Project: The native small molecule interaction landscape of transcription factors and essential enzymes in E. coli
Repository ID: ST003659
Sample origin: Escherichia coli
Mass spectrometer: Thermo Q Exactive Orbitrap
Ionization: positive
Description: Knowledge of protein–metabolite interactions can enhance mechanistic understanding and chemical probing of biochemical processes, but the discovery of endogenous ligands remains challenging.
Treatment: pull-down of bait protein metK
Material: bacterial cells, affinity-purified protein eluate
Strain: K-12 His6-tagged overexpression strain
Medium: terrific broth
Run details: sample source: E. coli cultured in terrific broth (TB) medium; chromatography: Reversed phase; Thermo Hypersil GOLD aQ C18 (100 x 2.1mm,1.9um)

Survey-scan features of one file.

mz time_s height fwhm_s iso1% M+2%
202.083 128 4.3e4 15 - -
241.230 128 4.1e4 13 - -
222.889 129 3.5e4 18 - -
322.171 129 3.3e4 8 - -
118.152 131 2.5e4 10 - -
164.143 132 4.8e4 17 - -
462.818 132 3.9e4 20 - -
118.094 132 3.9e4 28 - -
264.789 132 3.6e4 12 - -
224.257 134 4.9e4 10 - -
368.006 136 4.0e4 10 - -
332.868 136 3.5e4 15 - -
242.028 137 6.8e4 45 - -
260.063 137 6.3e4 18 - -
258.023 137 4.7e4 36 - -
198.039 137 4.0e4 13 - -
139.987 137 4.0e4 23 - -
232.044 137 3.9e4 31 - -
196.070 138 5.4e4 87 - -
204.251 141 5.7e4 22 - -
1391.374 142 4.0e4 13 - -
233.043 142 3.6e4 27 - -
283.056 143 3.4e4 10 - -
261.883 145 6.0e4 60 - -
302.034 147 6.5e4 72 - -
457.996 147 4.7e4 26 - -
118.020 147 2.6e4 18 - -
218.045 149 3.9e4 37 - -
156.918 149 3.2e4 12 - -
327.855 151 4.0e4 12 - -
443.973 152 4.2e4 18 - -
134.117 154 4.8e4 47 - -
111.092 156 2.9e4 13 - -
219.085 158 4.1e4 46 - -
134.972 158 3.0e4 8 - -
294.170 159 4.1e4 10 - -
217.084 160 5.4e4 46 - -
281.080 160 4.0e4 26 - -
198.039 160 3.3e4 27 - -
117.959 161 7.2e4 42 - -
314.902 161 5.6e4 9 - -
202.216 161 4.9e4 18 - -
176.057 161 4.8e4 68 - -
116.107 161 3.3e4 23 - -
519.996 164 2.9e4 5 - -
242.218 164 2.6e4 12 - -
224.257 166 4.3e4 22 - -
194.048 166 3.0e4 24 - -
709.185 168 5.7e4 119 - -
233.043 168 4.7e4 41 - -
273.035 168 4.4e4 59 - -
234.076 169 4.7e4 9 - -
240.221 169 4.1e4 17 - -
205.050 169 3.0e4 22 - -
339.007 170 4.4e4 29 - -
1391.370 170 4.1e4 13 - -
263.069 172 3.6e4 14 - -
877.817 173 4.4e4 42 - -
201.069 173 4.3e4 54 - -
443.973 173 3.9e4 5 - -
295.168 174 4.6e4 19 - -
302.228 174 4.2e4 10 - -
105.131 175 3.6e4 13 - -
303.103 177 4.7e4 18 - -
117.986 177 3.9e4 8 - -
192.052 178 7.4e4 36 - -
132.138 179 6.4e4 65 - -
329.246 179 4.5e4 50 - -
290.883 181 4.9e4 6 - -
375.139 181 3.9e4 14 - -
204.246 182 4.2e4 15 - -
202.216 183 5.2e4 9 - -
309.168 184 5.9e4 41 - -
1391.372 184 5.0e4 9 - -
186.221 186 6.4e4 105 - -
293.243 186 6.2e4 76 - -
118.225 186 3.1e4 8 - -
158.985 187 5.9e4 28 - -
241.230 187 5.2e4 23 - -
295.168 187 4.9e4 15 - -
180.101 187 4.8e4 27 - -
363.196 187 3.3e4 13 - -
146.153 193 2.9e4 15 - -
575.111 195 7.2e4 64 - -
202.216 201 6.1e4 9 - -
234.076 201 5.3e4 15 - -
404.179 201 3.7e4 19 - -
603.952 202 4.2e4 8 - -
877.818 202 4.1e4 9 - -
381.190 202 3.8e4 9 - -
217.084 202 3.5e4 12 - -
118.259 204 3.5e4 37 - -
240.221 205 3.8e4 41 - -
178.158 207 5.4e4 23 - -
293.243 209 6.2e4 19 - -
367.148 209 5.5e4 9 - -
260.063 209 4.4e4 9 - -
187.113 209 3.6e4 10 - -
159.149 209 3.5e4 12 - -
204.251 210 6.5e4 24 - -
200.980 210 4.3e4 12 - -
194.117 211 4.5e4 13 - -
164.143 211 4.1e4 12 - -
155.117 213 4.2e4 18 - -
121.130 214 2.4e4 8 - -
117.986 215 4.1e4 10 - -
152.070 218 3.8e4 9 - -
553.129 219 7.1e4 42 - -
341.995 220 3.7e4 18 - -
377.178 223 6.3e4 8 - -
329.245 223 4.9e4 32 - -
877.817 225 4.1e4 12 - -
226.904 225 4.0e4 9 - -
202.216 227 6.3e4 20 - -
404.178 227 5.4e4 17 - -
200.219 229 6.5e4 29 - -
319.189 229 6.3e4 74 - -
1391.374 229 5.6e4 37 - -
240.221 229 4.6e4 18 - -
204.246 229 4.3e4 36 - -
536.234 232 5.1e4 19 - -
194.117 232 4.8e4 8 - -
116.962 232 4.1e4 8 - -
117.986 234 4.4e4 23 - -
531.147 237 6.7e4 38 - -
877.818 238 4.8e4 22 - -
509.139 239 6.7e4 15 - -
319.167 239 4.9e4 22 - -
152.070 239 4.9e4 23 - -
181.130 239 4.5e4 9 - -
279.264 239 4.3e4 15 - -
224.257 241 2.8e4 12 - -
180.101 242 4.4e4 33 - -
186.911 243 4.3e4 9 - -
121.130 245 4.2e4 13 - -
177.055 245 3.9e4 9 - -
709.185 246 5.5e4 26 - -
329.246 252 6.4e4 20 - -
118.259 252 4.1e4 56 - -
575.111 252 4.1e4 15 - -
509.140 255 6.3e4 27 - -
184.888 255 4.3e4 10 - -
116.962 256 4.9e4 10 - -
144.138 256 4.3e4 8 - -
399.160 256 3.4e4 17 - -
121.130 256 3.2e4 8 - -
341.995 257 4.5e4 22 - -
367.148 259 4.1e4 12 - -
139.987 261 5.1e4 17 - -
520.291 262 6.2e4 12 - -
317.218 262 4.9e4 20 - -
169.133 264 4.8e4 14 - -
181.100 264 4.7e4 51 - -
186.911 264 3.9e4 13 - -
144.138 266 3.0e4 5 - -
381.190 270 4.4e4 18 - -
404.179 271 5.4e4 33 - -
367.148 273 5.4e4 41 - -
399.160 273 5.0e4 8 - -
709.185 275 5.6e4 46 - -
164.929 277 7.7e4 27 - -
181.131 277 6.0e4 6 - -
186.911 277 5.0e4 14 - -
436.014 277 4.9e4 13 - -
186.221 278 5.9e4 14 - -
137.115 278 5.4e4 26 - -
117.986 278 4.6e4 37 - -
525.083 279 6.4e4 19 - -
180.101 279 4.5e4 17 - -
342.197 279 4.5e4 14 - -
132.138 282 5.2e4 9 - -
520.290 282 4.6e4 11 - -
309.168 283 5.0e4 8 - -
321.167 284 5.1e4 19 - -
235.337 292 6.7e4 10 - -
341.996 292 5.5e4 13 - -
279.264 293 6.2e4 19 - -
241.230 293 5.4e4 19 - -
126.127 293 4.9e4 27 - -
364.187 296 5.6e4 26 - -
292.180 297 7.5e4 110 - -
553.129 297 4.1e4 10 - -
302.219 298 4.3e4 11 - -
350.158 298 3.9e4 10 - -
117.986 302 5.4e4 19 - -
292.180 306 6.7e4 11 - -
137.115 307 6.0e4 11 - -
192.174 310 6.3e4 13 - -
199.216 310 3.6e4 8 - -
180.101 314 5.6e4 29 - -
232.087 314 4.9e4 19 - -
317.210 316 5.9e4 48 - -
240.221 317 5.0e4 13 - -
381.190 319 6.9e4 32 - -
877.818 319 5.2e4 33 - -
118.151 321 4.9e4 11 - -
118.225 321 4.6e4 9 - -
355.196 322 6.3e4 15 - -
317.218 324 6.9e4 22 - -
514.252 324 5.3e4 14 - -
121.130 329 4.8e4 37 - -
117.986 330 5.7e4 18 - -
329.246 331 6.6e4 20 - -
323.181 331 5.2e4 13 - -
126.127 332 4.1e4 19 - -
377.178 334 6.1e4 13 - -
118.225 338 4.4e4 10 - -
152.070 338 4.3e4 20 - -
419.118 340 4.9e4 10 - -
180.101 341 5.4e4 9 - -
459.110 344 6.2e4 35 - -
179.162 344 4.2e4 10 - -
274.909 345 6.3e4 13 - -
118.020 345 4.4e4 37 - -
531.148 346 5.4e4 14 - -
341.995 348 7.7e4 18 - -
342.197 348 7.1e4 75 - -
234.917 348 6.3e4 22 - -
181.131 348 5.7e4 29 - -
184.888 348 5.1e4 11 - -
204.251 348 5.0e4 32 - -
525.083 349 5.6e4 13 - -
218.189 354 7.2e4 23 - -
419.118 354 6.0e4 14 - -
156.990 355 5.4e4 19 - -
118.225 355 4.3e4 13 - -
404.179 355 4.1e4 13 - -
208.938 359 4.9e4 17 - -
364.187 360 4.5e4 20 - -
164.143 363 7.2e4 47 - -
514.252 365 5.7e4 9 - -
121.130 368 4.7e4 15 - -
118.020 371 5.8e4 25 - -
329.246 372 5.6e4 34 - -
877.818 376 5.9e4 14 - -
180.101 377 6.8e4 23 - -
292.180 392 7.0e4 15 - -
249.253 393 7.0e4 14 - -
181.131 393 5.5e4 14 - -
180.101 398 5.9e4 22 - -
445.125 399 6.6e4 24 - -
363.131 400 6.0e4 20 - -
240.221 403 7.4e4 20 - -
118.160 405 7.6e4 12 - -
255.219 410 7.6e4 16 - -
484.326 413 6.1e4 10 - -
121.130 415 6.0e4 12 - -
180.101 418 7.7e4 11 - -
361.132 426 7.4e4 5 - -
199.216 437 7.7e4 6 - -
